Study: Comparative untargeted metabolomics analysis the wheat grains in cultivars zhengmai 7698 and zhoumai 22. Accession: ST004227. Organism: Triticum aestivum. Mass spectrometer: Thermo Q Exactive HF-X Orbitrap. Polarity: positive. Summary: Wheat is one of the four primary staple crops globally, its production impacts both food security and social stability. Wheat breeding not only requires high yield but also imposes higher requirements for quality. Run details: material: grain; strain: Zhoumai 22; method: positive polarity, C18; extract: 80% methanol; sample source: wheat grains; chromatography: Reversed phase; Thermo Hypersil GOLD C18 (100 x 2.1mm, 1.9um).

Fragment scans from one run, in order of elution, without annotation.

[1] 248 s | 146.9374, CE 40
[55.0196, 748]; [62.3631, 833]; [62.3666, 1000]; [75.8429, 781]; [90.4391, 668]; [90.9480, 790]; [97.5858, 687]; [107.5272, 668]; [109.8079, 745]; [123.5281, 758]; [141.7998, 770].

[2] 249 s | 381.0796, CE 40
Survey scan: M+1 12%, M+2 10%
[216.8856, 879]; [216.9127, 829]; [300.9560, 419]; [381.0771, 1000].

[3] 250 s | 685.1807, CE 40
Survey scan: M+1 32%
[181.8639, 246]; [209.1628, 282]; [300.9542, 1000]; [319.0610, 257]; [393.4128, 295].

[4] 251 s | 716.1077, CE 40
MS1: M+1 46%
[66.0720, 453]; [90.9963, 489]; [100.8512, 578]; [101.9644, 522]; [233.2500, 589]; [300.9796, 1000].

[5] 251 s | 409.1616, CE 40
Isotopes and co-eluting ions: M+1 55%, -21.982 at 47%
[106.0156, 129]; [250.2033, 132]; [300.9554, 220]; [310.9553, 126]; [314.8033, 161]; [336.8017, 206]; [409.1635, 1000].

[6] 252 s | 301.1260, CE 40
[130.0916, 174]; [217.1395, 356]; [217.1655, 1000]; [251.7147, 166]; [286.0491, 252].

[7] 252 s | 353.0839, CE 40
[53.9801, 140]; [62.3450, 178]; [114.5266, 155]; [122.5979, 140]; [221.2933, 672]; [353.0853, 1000].

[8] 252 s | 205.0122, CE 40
[58.0658, 1000]; [108.0810, 33]; [146.0598, 29]; [160.0756, 23]; [190.9968, 59]; [205.0128, 49].

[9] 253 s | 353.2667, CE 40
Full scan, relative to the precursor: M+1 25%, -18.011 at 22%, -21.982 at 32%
[56.9652, 69]; [57.9871, 74]; [157.9161, 75]; [212.9573, 79]; [214.1711, 254]; [214.1973, 1000]; [259.8419, 84]; [300.9479, 256]; [353.2661, 328].

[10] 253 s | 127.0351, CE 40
[71.9195, 231]; [80.9449, 244]; [117.0399, 562]; [127.0390, 1000].

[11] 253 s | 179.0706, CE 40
[56.9430, 79]; [72.9377, 72]; [74.9534, 141]; [84.9599, 106]; [90.9482, 245]; [91.0548, 50]; [102.9692, 141]; [103.9398, 88]; [104.9638, 77]; [104.9848, 103]; [105.0701, 43]; [118.9428, 271]; [119.0491, 60]; [132.9794, 1000]; [133.0646, 48]; [136.9532, 243]; [147.0439, 124]; [147.9657, 66]; [150.9696, 49]; [150.9900, 298]; [152.1071, 116]; [161.0596, 88].

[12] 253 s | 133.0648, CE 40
[53.9402, 65]; [55.9350, 111]; [56.9429, 837]; [72.9377, 536]; [74.9535, 362]; [86.9533, 120]; [88.9686, 120]; [90.9482, 970]; [102.9477, 172]; [104.9636, 1000]; [108.9583, 117]; [118.9428, 220]; [122.9743, 283].

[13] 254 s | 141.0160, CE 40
[53.4713, 397]; [53.4747, 470]; [54.5105, 369]; [70.3251, 431]; [93.7206, 398]; [96.4820, 387]; [116.9667, 435]; [130.9818, 1000].

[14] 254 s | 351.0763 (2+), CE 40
[62.3648, 165]; [69.0342, 253]; [70.6105, 196]; [89.3756, 138]; [91.5322, 155]; [96.4199, 174]; [97.0287, 372]; [111.8534, 151]; [217.5811, 1000]; [256.0527, 712]; [389.7255, 151]; [456.1027, 172]; [554.8479, 171].

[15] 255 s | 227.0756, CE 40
[55.9351, 297]; [90.9770, 51]; [130.9815, 82]; [144.9973, 147]; [167.0702, 63]; [168.9246, 64]; [169.9334, 50]; [181.9338, 41]; [183.9120, 1000]; [185.0286, 90]; [185.9283, 45]; [186.9365, 44]; [187.0448, 58]; [196.9214, 59]; [201.9225, 453]; [203.9388, 101]; [209.9277, 65]; [213.9218, 108]; [216.8046, 40]; [216.8306, 77]; [219.9335, 116]; [227.0757, 37].

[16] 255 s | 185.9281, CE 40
[55.9353, 180]; [69.0703, 137]; [79.9493, 125]; [90.9483, 136]; [98.0604, 150]; [112.0758, 167]; [126.0555, 301]; [127.0349, 128]; [129.9856, 212]; [130.9820, 112]; [140.0707, 209]; [140.9798, 115]; [144.0017, 273]; [144.0661, 186]; [144.9980, 217]; [145.9993, 126]; [158.0818, 291]; [167.9177, 174]; [168.0541, 113]; [171.9965, 238]; [172.9925, 128]; [185.9279, 1000].

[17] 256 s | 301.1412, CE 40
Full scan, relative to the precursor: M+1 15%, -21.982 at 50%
[64.8935, 643]; [84.9602, 1000]; [141.9739, 679]; [258.0518, 743]; [273.0290, 813]; [286.0486, 886].

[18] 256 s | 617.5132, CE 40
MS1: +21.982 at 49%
[122.1184, 192]; [284.9261, 186]; [300.9695, 1000]; [467.0733, 203]; [555.2433, 173]; [617.5074, 449].

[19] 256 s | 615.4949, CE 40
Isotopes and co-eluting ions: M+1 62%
[215.2263, 539]; [215.2529, 1000]; [284.2897, 154]; [300.9591, 478]; [453.0868, 141]; [561.8632, 159]; [615.4932, 662].

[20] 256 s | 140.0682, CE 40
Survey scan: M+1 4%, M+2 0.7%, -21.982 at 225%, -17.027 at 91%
[55.9681, 458]; [116.9664, 1000]; [125.0234, 970]; [130.9816, 768].

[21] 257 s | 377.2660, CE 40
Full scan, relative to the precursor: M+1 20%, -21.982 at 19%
[67.9288, 157]; [114.0093, 177]; [300.9561, 383]; [377.2671, 1000].

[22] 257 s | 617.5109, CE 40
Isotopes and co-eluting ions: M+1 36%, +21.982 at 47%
[157.1558, 208]; [207.9819, 246]; [259.8779, 240]; [299.2093, 207]; [300.9561, 559]; [343.4065, 276]; [617.5090, 1000].

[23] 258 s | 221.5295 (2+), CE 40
[58.0659, 1000]; [59.0691, 33]; [72.9377, 33]; [74.0607, 59]; [104.1074, 178]; [111.0805, 37]; [130.0653, 87]; [132.0446, 48]; [148.0757, 68]; [157.0761, 64]; [158.0603, 152]; [160.0757, 57]; [161.9611, 40]; [174.9009, 44]; [175.0870, 260]; [175.9765, 49]; [192.9108, 42]; [202.8960, 41]; [203.0835, 45]; [214.7962, 89]; [214.8223, 33]; [300.9601, 33].

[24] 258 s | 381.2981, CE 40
[84.0990, 212]; [212.2137, 212]; [214.7922, 1000]; [214.8322, 387]; [214.8739, 193]; [235.9901, 227]; [300.9472, 253]; [381.3002, 948].

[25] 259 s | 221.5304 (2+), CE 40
[55.9351, 35]; [58.0659, 1000]; [74.0604, 35]; [90.9480, 38]; [104.1073, 197]; [105.9348, 39]; [111.0804, 36]; [121.0646, 35]; [130.0651, 96]; [132.0445, 65]; [148.0756, 68]; [157.0765, 76]; [158.0602, 157]; [160.0761, 68]; [161.9606, 44]; [174.9010, 46]; [175.0869, 264]; [175.9772, 35]; [192.9113, 43]; [202.8955, 47]; [203.0829, 59]; [217.2426, 51].

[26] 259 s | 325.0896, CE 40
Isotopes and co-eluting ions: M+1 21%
[167.0845, 87]; [223.0753, 56]; [291.8586, 66]; [300.9686, 92]; [325.0905, 1000].

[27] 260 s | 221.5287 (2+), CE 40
[55.9349, 30]; [58.0658, 1000]; [74.0605, 37]; [90.9478, 36]; [104.1074, 174]; [111.0805, 34]; [130.0652, 103]; [132.0445, 63]; [148.0756, 66]; [156.8901, 33]; [157.0763, 92]; [158.0601, 173]; [160.0758, 64]; [174.9008, 36]; [175.0867, 295]; [175.9765, 44]; [176.0900, 34]; [192.9116, 40]; [193.1585, 36]; [202.8952, 48]; [203.0827, 48]; [216.6742, 86].

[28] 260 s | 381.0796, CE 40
[81.9928, 176]; [124.8833, 180]; [300.9756, 390]; [381.0773, 1000].

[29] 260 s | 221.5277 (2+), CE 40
[55.9350, 33]; [58.0658, 1000]; [74.0608, 49]; [90.9477, 43]; [104.1073, 182]; [111.0805, 43]; [130.0652, 101]; [132.0443, 67]; [148.0757, 56]; [157.0762, 89]; [158.0600, 173]; [160.0759, 63]; [161.9606, 38]; [165.0907, 32]; [174.9010, 41]; [175.0869, 305]; [175.9763, 45]; [192.9116, 43]; [193.1591, 42]; [202.8949, 47]; [203.0825, 66]; [216.4735, 79].

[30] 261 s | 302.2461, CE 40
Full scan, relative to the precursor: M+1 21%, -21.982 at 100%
[55.0549, 47]; [83.8810, 38]; [164.1067, 89]; [192.9854, 33]; [216.1314, 373]; [220.1700, 87]; [287.0206, 41]; [302.2474, 1000].

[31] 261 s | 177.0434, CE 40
[55.9351, 177]; [56.9429, 296]; [70.9585, 311]; [72.9377, 227]; [74.9533, 109]; [84.9602, 168]; [88.9688, 109]; [90.9481, 213]; [100.9687, 83]; [102.9482, 74]; [105.9351, 165]; [114.9842, 484]; [116.9635, 103]; [118.9427, 96]; [123.9455, 96]; [130.9789, 1000]; [132.9946, 257]; [145.0275, 70]; [148.9896, 414]; [149.0110, 118]; [158.9737, 188]; [160.0755, 138].

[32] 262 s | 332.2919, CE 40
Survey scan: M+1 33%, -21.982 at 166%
[136.0613, 422]; [300.9654, 922]; [314.0849, 487]; [324.8051, 404]; [332.2914, 1000].

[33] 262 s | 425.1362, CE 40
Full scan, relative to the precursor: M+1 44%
[202.8013, 490]; [214.2166, 584]; [229.1701, 546]; [264.3017, 539]; [300.9546, 1000]; [425.1354, 915].

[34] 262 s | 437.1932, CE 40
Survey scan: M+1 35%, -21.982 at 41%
[55.9990, 172]; [151.8278, 208]; [188.9165, 162]; [200.9277, 188]; [214.1831, 494]; [214.2236, 835]; [214.2644, 270]; [300.9713, 265]; [409.9366, 185]; [437.1905, 1000].

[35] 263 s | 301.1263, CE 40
[84.9600, 815]; [91.0066, 701]; [153.0713, 735]; [175.9465, 811]; [236.9293, 839]; [256.0761, 858]; [273.0294, 1000]; [286.0454, 958].

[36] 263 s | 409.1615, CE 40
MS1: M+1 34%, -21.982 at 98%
[68.8791, 126]; [149.9642, 125]; [214.9869, 125]; [300.9639, 362]; [409.1611, 1000].

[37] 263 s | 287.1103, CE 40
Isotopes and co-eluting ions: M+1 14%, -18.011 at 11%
[55.9351, 135]; [84.9595, 61]; [217.2482, 114]; [217.2737, 307]; [226.8939, 71]; [263.9049, 88]; [287.1088, 1000].

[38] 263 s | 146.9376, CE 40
[55.9209, 524]; [62.9962, 526]; [90.9477, 1000]; [101.0283, 634].

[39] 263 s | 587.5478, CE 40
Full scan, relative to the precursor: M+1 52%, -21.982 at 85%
[248.7927, 196]; [300.9613, 442]; [354.7297, 233]; [587.5502, 1000].

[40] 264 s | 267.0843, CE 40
[54.9383, 93]; [55.9352, 140]; [57.9356, 98]; [72.9378, 85]; [81.0709, 86]; [84.9602, 171]; [136.0618, 943]; [150.0549, 1000]; [152.0568, 724]; [177.0541, 92]; [179.8807, 85]; [180.8880, 454]; [190.8733, 96]; [197.8920, 317]; [208.8833, 646]; [215.9027, 94]; [217.7651, 498]; [226.8939, 425]; [236.8779, 440]; [253.8811, 460]; [254.8897, 326]; [267.0862, 289].

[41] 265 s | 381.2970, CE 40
[129.1318, 102]; [215.9691, 1000]; [253.1664, 96]; [300.9555, 182]; [381.2988, 333].

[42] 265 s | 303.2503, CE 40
[55.9354, 215]; [84.9607, 158]; [88.1097, 175]; [169.1938, 170]; [215.9370, 334]; [215.9845, 244]; [272.8572, 195]; [303.2518, 1000].

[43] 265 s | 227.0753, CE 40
[55.9352, 361]; [90.9769, 97]; [130.9821, 101]; [144.9979, 131]; [167.0700, 125]; [168.9254, 69]; [169.9339, 75]; [177.0550, 42]; [183.9123, 1000]; [185.0287, 85]; [185.9286, 70]; [186.9365, 64]; [187.0461, 47]; [196.9209, 59]; [201.9229, 594]; [203.9386, 123]; [209.9289, 65]; [211.9079, 50]; [213.8991, 278]; [213.9234, 131]; [214.9311, 42]; [219.9331, 159].

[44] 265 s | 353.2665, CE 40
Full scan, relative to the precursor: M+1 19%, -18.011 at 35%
[62.8971, 202]; [64.8917, 234]; [151.8491, 312]; [208.8830, 294]; [215.1573, 1000]; [215.1940, 318]; [300.9714, 386]; [307.0464, 264]; [353.2655, 916].

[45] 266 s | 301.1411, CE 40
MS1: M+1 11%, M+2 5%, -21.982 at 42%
[71.0805, 377]; [109.9424, 380]; [124.0663, 383]; [184.8828, 432]; [258.0515, 455]; [273.0294, 1000]; [286.0463, 631].

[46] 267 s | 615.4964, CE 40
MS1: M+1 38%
[131.0124, 240]; [133.8225, 204]; [300.9625, 539]; [427.4142, 214]; [524.2729, 208]; [615.4948, 1000].

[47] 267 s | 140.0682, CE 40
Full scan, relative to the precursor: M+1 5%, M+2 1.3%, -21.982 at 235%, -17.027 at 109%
[84.0441, 500]; [116.9660, 705]; [125.0232, 874]; [130.9811, 1000].

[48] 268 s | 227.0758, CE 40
[55.9352, 359]; [90.9769, 82]; [130.9819, 87]; [144.9976, 94]; [167.0703, 138]; [168.9251, 84]; [169.9332, 69]; [181.0504, 57]; [181.9332, 36]; [183.9124, 1000]; [185.0286, 83]; [185.9283, 81]; [186.9368, 53]; [187.0449, 51]; [196.9215, 62]; [201.9230, 525]; [203.9394, 109]; [209.9287, 58]; [212.9664, 60]; [213.9229, 141]; [216.9729, 143]; [219.9339, 165].

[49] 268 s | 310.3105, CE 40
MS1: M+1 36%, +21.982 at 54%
[55.9353, 174]; [57.0706, 226]; [111.1165, 213]; [150.0548, 350]; [208.8829, 329]; [219.8690, 689]; [226.8926, 219]; [236.8788, 260]; [254.8872, 227]; [259.8633, 235]; [266.9547, 220]; [277.8753, 266]; [295.8909, 249]; [300.9536, 313]; [310.3098, 1000].

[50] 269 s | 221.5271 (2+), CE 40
[58.0658, 1000]; [74.0604, 37]; [90.9481, 47]; [104.1073, 159]; [111.0803, 39]; [130.0652, 203]; [132.0443, 137]; [148.0759, 67]; [149.9608, 36]; [157.0764, 165]; [158.0601, 398]; [160.0757, 63]; [161.9608, 56]; [174.9005, 44]; [175.0868, 667]; [175.9765, 52]; [176.0901, 73]; [192.9115, 42]; [202.8960, 45]; [203.0821, 135]; [204.0663, 44]; [216.7031, 94].

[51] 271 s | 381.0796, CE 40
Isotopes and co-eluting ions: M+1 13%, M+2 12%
[64.9834, 243]; [87.0946, 251]; [126.0094, 293]; [300.9543, 472]; [381.0791, 1000].

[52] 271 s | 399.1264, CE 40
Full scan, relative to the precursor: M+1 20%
[73.9283, 94]; [136.0614, 447]; [140.0422, 105]; [140.9453, 106]; [158.0954, 157]; [217.1684, 761]; [217.1940, 149]; [268.1049, 152]; [300.9767, 167]; [316.2740, 110]; [399.1276, 1000].

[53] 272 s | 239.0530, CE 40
[84.9604, 666]; [95.0862, 273]; [133.0643, 393]; [181.9169, 408]; [192.9118, 248]; [199.9290, 451]; [220.9064, 464]; [224.9285, 453]; [224.9696, 221]; [239.0509, 1000].

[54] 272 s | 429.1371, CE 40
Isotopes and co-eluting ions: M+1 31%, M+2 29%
[51.0733, 73]; [66.9687, 64]; [136.0614, 182]; [152.0564, 127]; [159.1057, 61]; [214.2351, 95]; [268.1078, 78]; [300.9468, 80]; [429.1367, 1000].

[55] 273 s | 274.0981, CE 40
[55.9350, 250]; [72.0809, 121]; [72.9375, 103]; [84.9599, 158]; [101.0732, 110]; [121.0282, 147]; [139.1248, 91]; [159.0279, 169]; [183.9127, 156]; [198.9871, 106]; [202.8935, 117]; [213.9232, 153]; [217.1011, 824]; [218.8872, 113]; [260.8980, 112]; [274.0965, 1000].

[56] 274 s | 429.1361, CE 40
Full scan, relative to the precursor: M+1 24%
[94.0193, 44]; [136.0616, 213]; [152.0568, 165]; [208.9053, 48]; [217.7738, 103]; [217.7998, 263]; [300.9678, 97]; [396.8775, 50]; [429.1363, 1000].

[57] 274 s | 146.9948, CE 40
[52.4646, 852]; [56.9895, 967]; [103.9397, 854]; [115.7153, 1000].

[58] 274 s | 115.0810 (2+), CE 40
[56.6343, 131]; [80.1838, 147]; [180.0370, 131]; [217.6944, 1000].

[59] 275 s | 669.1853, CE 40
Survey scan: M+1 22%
[54.0907, 132]; [55.2502, 107]; [58.1730, 110]; [62.3656, 236]; [62.9092, 136]; [74.1135, 122]; [91.6685, 110]; [217.4272, 1000]; [669.1857, 442].

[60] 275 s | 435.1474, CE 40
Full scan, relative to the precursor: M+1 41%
[58.0303, 27]; [128.1379, 32]; [217.1628, 124]; [217.1891, 97]; [273.0944, 56]; [297.8649, 36]; [300.9779, 48]; [395.8136, 42]; [422.8039, 36]; [435.1475, 1000].

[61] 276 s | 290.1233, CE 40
[174.0385, 1000]; [175.0419, 25].

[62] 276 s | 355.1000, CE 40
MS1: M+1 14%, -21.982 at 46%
[73.0474, 88]; [176.0711, 235]; [196.9529, 95]; [211.9776, 175]; [215.9713, 69]; [253.9880, 119]; [300.9547, 106]; [300.9940, 62]; [355.1017, 1000].

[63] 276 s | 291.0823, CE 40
[51.9407, 26]; [55.9350, 55]; [55.9379, 23]; [72.1037, 25]; [72.9376, 40]; [84.9600, 32]; [116.0431, 24]; [144.1024, 26]; [174.0388, 1000]; [175.0423, 847]; [176.0423, 30]; [190.8737, 28]; [208.8838, 80]; [214.8738, 24]; [217.0925, 183]; [218.8676, 116]; [261.8893, 92]; [276.8746, 26]; [277.9202, 74].
